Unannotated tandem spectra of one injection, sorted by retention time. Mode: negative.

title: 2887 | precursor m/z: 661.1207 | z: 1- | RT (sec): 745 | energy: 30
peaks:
61.989 ... 5
65.906 ... 5
68.049 ... 20
121.030 ... 100
165.021 ... 9
209.046 ... 61
313.074 ... 5
319.292 ... 4
378.298 ... 5
417.102 ... 6
549.109 ... 5
571.090 ... 12
593.133 ... 75
594.139 ... 6

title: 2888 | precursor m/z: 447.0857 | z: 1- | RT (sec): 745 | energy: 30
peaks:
105.960 ... 23
200.020 ... 24
221.024 ... 34
241.029 ... 34
279.234 ... 25
281.042 ... 49
321.053 ... 32
403.288 ... 39
447.086 ... 100

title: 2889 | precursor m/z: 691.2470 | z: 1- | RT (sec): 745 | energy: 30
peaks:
78.959 ... 7
255.235 ... 18
343.076 ... 86
344.082 ... 13
425.085 ... 15
432.177 ... 14
458.160 ... 6
476.166 ... 55
477.169 ... 12
520.155 ... 36
521.155 ... 6
645.241 ... 100
646.244 ... 18
691.247 ... 30

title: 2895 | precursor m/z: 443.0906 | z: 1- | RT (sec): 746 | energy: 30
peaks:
199.038 ... 19
215.033 ... 16
219.044 ... 35
239.050 ... 15
243.027 ... 100
263.033 ... 83
283.040 ... 68
303.046 ... 66
323.053 ... 99
343.059 ... 64
363.065 ... 34
383.071 ... 41
403.078 ... 14
443.090 ... 77

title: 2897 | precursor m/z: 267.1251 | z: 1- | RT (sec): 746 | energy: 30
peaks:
97.944 ... 7
179.145 ... 45
223.135 ... 100
224.136 ... 10
267.125 ... 50

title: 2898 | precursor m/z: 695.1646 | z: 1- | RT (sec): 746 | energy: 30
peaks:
61.988 ... 6
121.030 ... 100
165.021 ... 14
209.046 ... 36
253.073 ... 16
371.822 ... 5
376.839 ... 5
420.249 ... 5
444.812 ... 5
549.109 ... 6
562.894 ... 6
593.132 ... 33
637.159 ... 15
649.239 ... 6

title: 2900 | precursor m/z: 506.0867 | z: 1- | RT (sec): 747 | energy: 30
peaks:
61.989 ... 100
118.964 ... 2
163.078 ... 3
228.956 ... 2
243.029 ... 4
283.040 ... 4
303.047 ... 3
323.055 ... 5
343.060 ... 4
443.088 ... 18
444.090 ... 2

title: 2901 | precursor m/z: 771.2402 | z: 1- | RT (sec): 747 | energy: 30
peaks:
61.988 ... 84
89.039 ... 72
108.998 ... 82
188.102 ... 92
223.128 ... 100
238.947 ... 88
260.950 ... 99
598.828 ... 89
627.960 ... 87

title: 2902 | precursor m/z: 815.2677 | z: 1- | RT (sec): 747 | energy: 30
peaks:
70.422 ... 12
74.822 ... 12
94.205 ... 15
97.440 ... 100
112.260 ... 15
121.252 ... 13
168.163 ... 15
242.584 ... 18
340.751 ... 15
341.791 ... 15
435.548 ... 15

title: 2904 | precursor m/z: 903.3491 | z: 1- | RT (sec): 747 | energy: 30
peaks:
68.057 ... 75
83.910 ... 66
93.026 ... 79
145.128 ... 76
230.812 ... 80
371.276 ... 100
394.425 ... 93
444.892 ... 83
485.331 ... 85

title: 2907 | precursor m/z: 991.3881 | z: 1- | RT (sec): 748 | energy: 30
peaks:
110.320 ... 98
220.836 ... 86
230.425 ... 79
237.533 ... 100
265.550 ... 70
292.650 ... 88
376.014 ... 96
403.756 ... 79

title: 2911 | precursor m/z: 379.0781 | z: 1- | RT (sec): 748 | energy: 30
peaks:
175.038 ... 15
195.044 ... 18
219.028 ... 33
235.057 ... 12
239.035 ... 34
259.040 ... 38
279.046 ... 33
290.040 ... 12
299.053 ... 56
311.225 ... 21
319.059 ... 53
339.066 ... 34
359.072 ... 48
379.078 ... 100

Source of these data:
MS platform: Thermo Scientific Q Exactive Plus
Accession: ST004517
